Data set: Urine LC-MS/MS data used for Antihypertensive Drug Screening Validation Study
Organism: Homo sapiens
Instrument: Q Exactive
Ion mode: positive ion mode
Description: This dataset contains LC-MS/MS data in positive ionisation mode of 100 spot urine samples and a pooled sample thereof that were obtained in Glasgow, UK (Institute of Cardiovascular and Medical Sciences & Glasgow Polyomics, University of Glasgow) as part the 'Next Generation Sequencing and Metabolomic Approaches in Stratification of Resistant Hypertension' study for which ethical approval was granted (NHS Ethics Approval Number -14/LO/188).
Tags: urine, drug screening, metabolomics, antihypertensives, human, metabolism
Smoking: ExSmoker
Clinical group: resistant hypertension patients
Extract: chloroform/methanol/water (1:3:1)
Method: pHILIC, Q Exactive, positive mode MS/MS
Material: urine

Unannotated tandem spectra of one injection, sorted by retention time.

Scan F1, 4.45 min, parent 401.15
mz, Relative intensity
58.0655, 4
65.0388, 6
109.0104, 63
117.0571, 5
121.0647, 3
136.0213, 3
137.0594, 4
150.0373, 59
178.0314, 100
207.0600, 5
209.0760, 4
310.0886, 11
370.1116, 3
401.1514, 8

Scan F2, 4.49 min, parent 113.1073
mz, Relative intensity
53.0389, 7
56.0497, 6
58.0656, 14
70.0650, 100
72.0810, 7
79.0545, 3
81.0571, 3
95.0601, 22
96.0809, 62
113.1068, 38

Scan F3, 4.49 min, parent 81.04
mz, Relative intensity
53.9978, 41
54.0343, 100

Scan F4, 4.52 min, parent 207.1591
mz, Relative intensity
55.0543, 14
57.0702, 36
59.0498, 7
73.0649, 8
83.0600, 4
89.0596, 100
101.0964, 23
106.9522, 3
107.0698, 5
124.0867, 26
133.0859, 20
148.0869, 7
151.0959, 8
165.1128, 26

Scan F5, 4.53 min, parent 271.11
mz, Relative intensity
152.0623, 5
165.0706, 10
166.0649, 6
167.0722, 33
180.0813, 37
181.0872, 5
182.0970, 13
191.0742, 5
192.0802, 5
195.0689, 5
208.0757, 26
209.0843, 12
210.0915, 100
253.0987, 12

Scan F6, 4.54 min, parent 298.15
mz, Relative intensity
152.0623, 3
167.0722, 8
179.0730, 4
180.0814, 100
182.0969, 15
208.0759, 2
210.0918, 27
253.0983, 7
254.0826, 31

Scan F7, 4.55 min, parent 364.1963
mz, Relative intensity
67.0544, 7
79.0545, 8
81.0703, 10
85.0286, 24
91.0543, 43
93.0700, 60
95.0126, 13
95.0856, 30
105.0702, 7
107.0856, 100
131.0348, 6
135.1168, 95
141.0179, 21
153.1277, 75

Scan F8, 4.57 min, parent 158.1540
mz, Relative intensity
53.0023, 3
55.0547, 5
57.0702, 26
59.0494, 5
70.0649, 4
72.0805, 12
83.0492, 6
92.9407, 3
98.0961, 5
100.0755, 3
102.0912, 41
108.0144, 2
117.1015, 5
158.1548, 100

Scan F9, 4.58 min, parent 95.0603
mz, Relative intensity
53.9978, 100
54.0343, 71
67.0289, 3
68.0497, 3
95.0601, 24

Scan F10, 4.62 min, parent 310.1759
mz, Relative intensity
56.0498, 4
74.0965, 6
83.0605, 6
84.0444, 67
85.0285, 9
91.0542, 41
101.0714, 3
129.0654, 13
130.0500, 100
136.0755, 14
147.0764, 9
247.1079, 5
248.0901, 7
265.1196, 12

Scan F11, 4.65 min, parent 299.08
mz, Relative intensity
180.0811, 58
181.0846, 100
183.1010, 20
191.0737, 41
192.0802, 40
193.0885, 23
211.0940, 34
225.0787, 29
238.0670, 32
239.0390, 39
241.0561, 21
254.0618, 34
255.0838, 37
284.0604, 34

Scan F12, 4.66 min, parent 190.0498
mz, Relative intensity
65.0387, 3
87.0187, 3
89.0386, 17
116.0498, 22
130.0249, 3
130.0656, 25
134.0596, 4
149.0230, 3
162.0549, 100
190.0510, 46

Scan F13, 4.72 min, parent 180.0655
mz, Relative intensity
51.0235, 3
53.0390, 22
56.9652, 24
81.0336, 3
95.0495, 6
105.0334, 100
116.0023, 2

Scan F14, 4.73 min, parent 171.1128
mz, Relative intensity
55.0543, 5
57.0575, 8
72.0446, 15
84.0446, 17
84.0811, 8
89.0708, 9
108.0807, 10
112.0760, 8
125.1078, 100
126.0917, 4
130.0503, 9
130.0868, 6
154.0872, 8
171.1135, 92

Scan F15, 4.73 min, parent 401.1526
mz, Relative intensity
58.0651, 3
65.0387, 6
91.0543, 3
109.0105, 53
117.0572, 6
121.0647, 4
137.0594, 5
150.0375, 50
178.0316, 100
207.0573, 7
209.0759, 5
310.0894, 11
312.1037, 4
401.1502, 6

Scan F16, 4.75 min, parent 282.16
mz, Relative intensity
121.0646, 9
122.0677, 7
123.0704, 5
149.0957, 5
150.1002, 4
151.1032, 4
152.0623, 3
165.0708, 8
179.0725, 13
191.0740, 6
192.0803, 33
193.0892, 30
194.0959, 100
237.1026, 97

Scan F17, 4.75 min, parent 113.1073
mz, Relative intensity
53.0389, 2
56.0498, 3
58.0655, 13
68.0497, 2
70.0655, 100
72.0810, 7
79.0545, 3
81.0572, 3
94.0649, 3
95.0601, 17
96.0808, 54
113.1079, 34

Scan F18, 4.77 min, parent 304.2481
mz, Relative intensity
53.0023, 6
55.0544, 11
69.0700, 73
83.0858, 2
85.0286, 2
111.1164, 100
199.1685, 11

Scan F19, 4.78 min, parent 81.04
mz, Relative intensity
53.9978, 38
54.0343, 100
56.0748, 2

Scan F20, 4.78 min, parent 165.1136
mz, Relative intensity
66.0341, 38
83.0600, 9
101.0251, 3
107.0604, 100
119.0362, 3
124.0868, 60
148.0868, 55
165.1128, 32

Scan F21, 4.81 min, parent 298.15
mz, Relative intensity
152.0625, 3
167.0721, 9
179.0723, 6
180.0814, 100
182.0969, 13
208.0758, 3
210.0918, 31
253.0983, 9
254.0827, 32

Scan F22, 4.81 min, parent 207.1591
mz, Relative intensity
55.0547, 6
57.0701, 36
83.0600, 5
83.0851, 5
89.0596, 100
101.0964, 14
107.0604, 5
107.0698, 5
124.0867, 13
133.0859, 16
145.1223, 6
148.0869, 8
151.0959, 16
165.1128, 27

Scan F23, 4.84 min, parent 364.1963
mz, Relative intensity
55.0547, 6
67.0544, 6
73.0283, 7
79.0545, 10
85.0286, 19
91.0543, 30
93.0701, 70
95.0126, 17
95.0858, 31
105.0703, 5
107.0858, 89
135.1170, 100
141.0179, 32
153.1278, 66

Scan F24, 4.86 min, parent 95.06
mz, Relative intensity
53.9978, 100
54.0343, 71
67.0294, 3
68.0497, 2
95.0599, 20

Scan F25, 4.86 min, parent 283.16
mz, Relative intensity
89.0596, 12
133.0874, 3
166.0731, 5
167.0723, 3
179.0726, 3
180.0769, 14
192.0777, 15
193.0838, 34
194.0959, 40
195.0998, 90
197.0845, 4
237.1026, 16
238.0821, 4
238.1065, 100

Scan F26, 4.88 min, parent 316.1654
mz, Relative intensity
152.0622, 3
165.0705, 4
167.0723, 11
179.0727, 4
180.0814, 100
181.0893, 2
182.0969, 18
192.0807, 3
208.0757, 5
210.0917, 39
253.0983, 27
254.0827, 30
271.1075, 2

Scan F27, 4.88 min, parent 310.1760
mz, Relative intensity
56.0498, 4
74.0965, 9
83.0601, 8
84.0445, 67
85.0286, 7
91.0544, 44
101.0704, 4
129.0654, 12
130.0502, 100
136.0755, 10
147.0766, 9
247.1078, 6
248.0913, 6
265.1161, 14

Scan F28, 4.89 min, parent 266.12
mz, Relative intensity
53.0390, 3
79.0545, 5
87.0441, 4
107.0489, 100
132.1026, 19
135.0797, 33

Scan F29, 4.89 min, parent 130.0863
mz, Relative intensity
58.0655, 18
60.0558, 3
67.0544, 4
73.0282, 6
84.0444, 15
84.0811, 43
85.0286, 7
103.0546, 4
112.0758, 100
130.0867, 49

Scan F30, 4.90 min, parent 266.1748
mz, Relative intensity
53.0389, 3
79.0545, 5
87.0440, 4
107.0488, 100
132.1024, 21
135.0810, 35
266.1755, 34

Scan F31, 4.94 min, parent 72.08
mz, Relative intensity
50.8466, 1
54.2988, 1
55.0547, 20
55.1303, 1
56.0374, 1
56.2133, 1
57.0577, 10
72.0810, 100

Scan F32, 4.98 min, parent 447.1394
mz, Relative intensity
122.8944, 2
167.0743, 16
180.0810, 100
182.0970, 14
208.0759, 3
210.0910, 50
253.0973, 41
254.0559, 3
254.0815, 25

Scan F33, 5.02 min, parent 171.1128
mz, Relative intensity
55.0543, 5
57.0576, 9
72.0447, 12
84.0447, 9
84.0803, 7
89.0707, 5
108.0807, 9
125.1078, 100
126.0917, 3
130.0502, 4
130.0868, 3
154.0867, 4
171.1135, 78

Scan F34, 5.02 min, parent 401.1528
mz, Relative intensity
58.0655, 2
65.0387, 7
109.0105, 46
117.0582, 5
121.0659, 2
137.0594, 2
150.0373, 47
178.0315, 100
207.0577, 2
224.0547, 3
310.0896, 8
401.1521, 7

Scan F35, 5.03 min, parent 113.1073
mz, Relative intensity
53.0389, 3
55.0547, 2
56.0497, 6
58.0656, 11
68.0496, 2
70.0655, 100
72.0810, 5
79.0545, 3
81.0571, 6
95.0601, 14
96.0809, 52
113.1068, 29

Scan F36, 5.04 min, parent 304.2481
mz, Relative intensity
53.0027, 8
55.0548, 16
69.0700, 90
111.1164, 100
130.0657, 3
199.1684, 12

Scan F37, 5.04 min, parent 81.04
mz, Relative intensity
53.9978, 34
54.0343, 100

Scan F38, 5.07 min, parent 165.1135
mz, Relative intensity
66.0341, 36
83.0607, 7
101.0251, 2
107.0604, 100
124.0867, 55
137.1066, 2
140.0571, 2
148.0867, 58
165.1129, 37

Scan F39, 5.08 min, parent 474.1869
mz, Relative intensity
73.0282, 2
85.0286, 2
167.0726, 19
180.0814, 9
181.0896, 3
182.0970, 10
192.0802, 2
208.0756, 24
209.0845, 5
210.0913, 80
253.0980, 100
429.1313, 8

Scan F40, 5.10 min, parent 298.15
mz, Relative intensity
152.0612, 4
167.0739, 10
179.0720, 4
180.0811, 100
182.0968, 17
208.0759, 3
210.0912, 29
253.0977, 12
254.0824, 31

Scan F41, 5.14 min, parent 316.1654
mz, Relative intensity
152.0621, 4
165.0711, 3
167.0721, 11
179.0721, 4
180.0813, 100
181.0889, 2
182.0968, 16
208.0755, 5
210.0915, 38
236.0698, 2
253.0981, 27
254.0824, 29

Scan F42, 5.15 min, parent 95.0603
mz, Relative intensity
53.9978, 100
54.0343, 77
86.0338, 2
95.0599, 21

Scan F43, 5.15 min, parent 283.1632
mz, Relative intensity
88.0674, 3
89.0595, 3
166.0750, 3
177.0443, 3
179.0725, 4
180.0767, 12
187.0650, 3
192.0801, 13
193.0833, 28
194.0953, 44
195.0993, 87
197.0817, 4
237.1023, 16
238.1058, 100

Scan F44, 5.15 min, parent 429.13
mz, Relative intensity
153.0703, 3
167.0736, 20
180.0801, 22
181.0640, 2
181.0871, 3
182.0968, 13
192.0826, 4
208.0760, 27
209.0843, 6
210.0910, 76
232.1901, 3
253.0975, 100
319.3772, 4

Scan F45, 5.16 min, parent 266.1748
mz, Relative intensity
53.0389, 4
79.0545, 5
87.0441, 4
91.0542, 2
95.0495, 2
107.0488, 100
132.1025, 20
135.0811, 33
266.1757, 32

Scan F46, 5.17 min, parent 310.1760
mz, Relative intensity
56.0499, 4
74.0965, 10
83.0601, 7
84.0445, 67
85.0286, 7
91.0544, 42
101.0712, 3
129.0654, 15
130.0502, 100
136.0755, 15
147.0768, 12
247.1070, 4
248.0902, 8
265.1163, 13

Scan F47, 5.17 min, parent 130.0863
mz, Relative intensity
57.0700, 4
58.0652, 16
65.0381, 2
67.0544, 3
69.0699, 3
73.0282, 9
84.0444, 2
84.0811, 48
85.0285, 3
94.0649, 3
95.0495, 3
112.0758, 100
130.0867, 53

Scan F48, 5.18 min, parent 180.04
mz, Relative intensity
53.0390, 22
56.9652, 89
95.0486, 3
97.9911, 7
105.0334, 100
116.0022, 11

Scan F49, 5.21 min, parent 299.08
mz, Relative intensity
179.0726, 15
180.0812, 49
181.0847, 100
183.0986, 18
191.0742, 22
192.0804, 35
193.0892, 22
211.0946, 26
225.0791, 35
238.0681, 26
239.0397, 31
241.0574, 23
255.0845, 29
284.0609, 27

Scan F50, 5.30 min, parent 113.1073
mz, Relative intensity
56.0497, 3
58.0656, 9
68.0496, 2
70.0650, 100
72.0804, 2
79.0544, 2
81.0571, 3
95.0602, 14
96.0809, 47
113.1069, 32

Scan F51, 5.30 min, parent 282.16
mz, Relative intensity
91.0543, 2
121.0645, 4
122.0680, 4
123.0703, 3
150.1002, 2
152.0623, 3
165.0707, 9
179.0724, 12
190.0661, 3
191.0716, 5
192.0801, 30
193.0889, 27
194.0957, 100
237.1024, 96

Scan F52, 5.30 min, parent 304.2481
mz, Relative intensity
53.0026, 5
55.0548, 11
69.0700, 83
83.0851, 2
111.1164, 100
130.0657, 9
199.1683, 15

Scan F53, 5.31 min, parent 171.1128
mz, Relative intensity
55.0543, 5
57.0575, 10
72.0446, 13
84.0444, 6
84.0810, 10
89.0707, 5
108.0806, 9
112.0757, 4
125.1077, 100
130.0867, 7
171.1135, 79

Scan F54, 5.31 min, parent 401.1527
mz, Relative intensity
65.0386, 6
109.0105, 55
117.0570, 3
121.0647, 3
137.0593, 4
150.0374, 57
178.0316, 100
280.9623, 3
310.0895, 12
312.1089, 3
323.8963, 3
343.3824, 3
370.1114, 3
401.1519, 9

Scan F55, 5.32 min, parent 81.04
mz, Relative intensity
53.9977, 35
54.0343, 100
71.1043, 2

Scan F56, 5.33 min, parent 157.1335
mz, Relative intensity
58.0655, 5
70.0653, 54
72.0804, 5
88.0761, 6
96.0805, 37
96.8574, 5
113.1077, 100
114.0911, 16
138.9801, 5
157.1336, 6

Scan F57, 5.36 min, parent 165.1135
mz, Relative intensity
66.0340, 39
83.0607, 9
107.0602, 100
124.0866, 60
148.0867, 73
165.1128, 32

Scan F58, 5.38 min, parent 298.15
mz, Relative intensity
152.0623, 4
167.0714, 11
179.0726, 4
180.0811, 100
182.0969, 13
208.0759, 3
210.0915, 28
253.0985, 11
254.0824, 27

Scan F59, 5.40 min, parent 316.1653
mz, Relative intensity
152.0623, 3
165.0707, 3
167.0722, 13
179.0726, 3
180.0813, 100
181.0884, 2
182.0970, 18
208.0761, 4
210.0917, 37
253.0982, 26
254.0826, 32

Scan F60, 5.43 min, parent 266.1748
mz, Relative intensity
53.0390, 3
79.0545, 4
84.0445, 3
87.0442, 4
107.0489, 100
130.0501, 4
132.1026, 20
135.0812, 35
152.0713, 8
212.0947, 3
237.1025, 16
238.1065, 3
253.0983, 19
266.1759, 43

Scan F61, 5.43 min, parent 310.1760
mz, Relative intensity
56.0499, 4
74.0965, 8
83.0601, 7
84.0445, 70
85.0286, 3
91.0544, 42
129.0655, 12
130.0502, 100
136.0756, 12
147.0769, 9
219.1121, 2
247.1078, 5
248.0902, 7
265.1202, 15

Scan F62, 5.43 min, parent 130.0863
mz, Relative intensity
58.0655, 17
67.0544, 8
69.0699, 3
73.0283, 8
84.0810, 46
94.0649, 3
95.0495, 4
96.0443, 2
112.0757, 100
130.0866, 43

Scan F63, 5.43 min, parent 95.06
mz, Relative intensity
53.9978, 100
54.0343, 77
68.0497, 7
95.0601, 34

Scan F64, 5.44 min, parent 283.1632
mz, Relative intensity
146.0436, 4
152.0624, 4
152.8551, 4
166.0731, 6
180.0769, 7
192.0777, 7
193.0835, 32
194.0930, 35
195.0997, 77
237.1026, 9
238.1063, 100
240.1018, 4
267.1837, 4

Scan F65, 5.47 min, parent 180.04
mz, Relative intensity
53.0390, 19
56.9652, 75
95.0486, 3
97.9911, 4
105.0335, 100
116.0023, 11

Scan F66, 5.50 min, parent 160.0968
mz, Relative intensity
56.0498, 5
69.0335, 5
86.0596, 8
98.0601, 24
100.0754, 100
104.9376, 6
114.0911, 5
142.0868, 38
160.0968, 25

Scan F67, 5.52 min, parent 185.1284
mz, Relative intensity
70.0655, 22
72.0810, 11
97.0757, 7
98.0602, 57
100.0754, 6
114.0911, 6
125.1077, 21
126.0916, 100
141.1387, 19
143.1170, 6
166.0995, 5
167.0538, 8
168.1031, 6
185.1295, 51

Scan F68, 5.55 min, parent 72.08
mz, Relative intensity
55.0547, 17
57.0577, 13
65.8714, 2
66.9342, 2
72.0810, 100

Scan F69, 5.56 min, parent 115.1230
mz, Relative intensity
55.0547, 40
57.0577, 6
72.0810, 100
74.0964, 16
98.0969, 3
115.1231, 6

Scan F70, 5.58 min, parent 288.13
mz, Relative intensity
167.0722, 6
180.0809, 100
182.0969, 7
208.0758, 5
210.0917, 41
253.0977, 26
254.0820, 28

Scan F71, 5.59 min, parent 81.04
mz, Relative intensity
53.9978, 36
54.0343, 100
64.9209, 2

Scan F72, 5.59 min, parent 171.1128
mz, Relative intensity
55.0543, 5
57.0575, 10
72.0446, 11
83.0851, 2
84.0444, 6
84.0805, 9
89.0707, 6
108.0803, 10
112.0757, 2
125.1077, 100
130.0868, 4
154.0867, 2
171.1135, 77

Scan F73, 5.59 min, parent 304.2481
mz, Relative intensity
53.0026, 5
55.0547, 11
69.0699, 74
111.1174, 100
130.0655, 7
199.1686, 9

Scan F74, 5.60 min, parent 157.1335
mz, Relative intensity
58.0655, 5
70.0650, 49
72.0804, 4
91.0164, 3
96.0809, 22
97.0757, 3
113.1070, 100
114.0911, 9
157.1337, 4

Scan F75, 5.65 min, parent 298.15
mz, Relative intensity
152.0623, 4
167.0739, 9
179.0725, 4
180.0810, 100
182.0965, 16
208.0758, 5
210.0912, 31
253.0978, 14
254.0820, 27

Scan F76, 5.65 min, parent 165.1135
mz, Relative intensity
65.9673, 2
66.0340, 40
70.9391, 3
83.0599, 15
101.0790, 3
107.0602, 100
124.0865, 61
148.0865, 61
165.1131, 32

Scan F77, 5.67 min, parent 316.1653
mz, Relative intensity
152.0625, 3
165.0709, 3
167.0722, 12
179.0726, 4
180.0813, 100
181.0892, 3
182.0969, 16
208.0756, 4
210.0916, 36
253.0982, 28
254.0825, 32

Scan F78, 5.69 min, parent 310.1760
mz, Relative intensity
56.0499, 4
65.0386, 2
74.0964, 5
83.0601, 7
84.0445, 69
91.0543, 43
101.0711, 4
129.0654, 11
130.0501, 100
136.0754, 12
147.0768, 9
247.1075, 7
248.0902, 7
265.1201, 12

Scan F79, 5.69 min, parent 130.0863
mz, Relative intensity
58.0656, 16
67.0544, 8
73.0282, 10
84.0809, 55
94.0649, 4
95.0495, 4
112.0756, 100
130.0866, 56

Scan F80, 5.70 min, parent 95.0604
mz, Relative intensity
53.9977, 100
54.0342, 73
68.0496, 10
87.9226, 2
95.0600, 44

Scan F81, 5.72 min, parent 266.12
mz, Relative intensity
53.0390, 4
79.0545, 5
84.0445, 3
87.0442, 4
91.0544, 3
107.0489, 100
130.0504, 3
132.1026, 18
135.0797, 31

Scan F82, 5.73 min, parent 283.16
mz, Relative intensity
180.0768, 5
192.0802, 8
193.0834, 29
194.0954, 37
195.0998, 90
237.1025, 9
238.1058, 100

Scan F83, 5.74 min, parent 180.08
mz, Relative intensity
53.0390, 23
56.9652, 59
95.0495, 4
97.9911, 3
105.0335, 100
116.0023, 8
180.0816, 14

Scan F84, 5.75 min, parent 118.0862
mz, Relative intensity
58.0655, 100
59.0730, 4
72.0804, 3
76.0759, 28
100.0754, 19
118.0860, 29

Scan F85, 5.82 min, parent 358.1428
mz, Relative intensity
96.0443, 20
112.0219, 5
121.0105, 12
133.0522, 11
140.0162, 86
149.0053, 20
166.0323, 68
182.0269, 11
208.0415, 100
225.0692, 20
253.0634, 11
271.0735, 36
295.0739, 15
313.0840, 22

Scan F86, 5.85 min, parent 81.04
mz, Relative intensity
53.9978, 41
54.0343, 100

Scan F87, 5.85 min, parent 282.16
mz, Relative intensity
165.0706, 7
179.0725, 12
191.0738, 7
192.0799, 32
193.0891, 29
194.0957, 100
237.1024, 100

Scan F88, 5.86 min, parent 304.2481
mz, Relative intensity
53.0026, 3
55.0547, 12
69.0700, 81
111.1163, 100
130.0657, 6
199.1686, 14

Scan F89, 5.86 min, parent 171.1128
mz, Relative intensity
55.0543, 8
57.0575, 10
58.0651, 2
72.0446, 16
84.0443, 9
84.0806, 10
89.0707, 6
108.0805, 8
112.0758, 3
125.1078, 100
130.0502, 5
130.0854, 5
154.0867, 2
171.1135, 69

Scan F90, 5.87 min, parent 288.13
mz, Relative intensity
103.0238, 3
111.1175, 3
134.9978, 3
146.9754, 3
158.0908, 3
167.0743, 14
179.0726, 3
180.0812, 100
182.0970, 16
208.0759, 4
210.0901, 28
253.0980, 23
254.0824, 21
282.3207, 3

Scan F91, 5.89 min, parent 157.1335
mz, Relative intensity
58.0654, 5
60.0478, 3
70.0656, 47
72.0810, 3
88.0760, 5
96.0808, 22
100.9875, 3
113.1078, 100
114.0910, 19
157.1336, 5
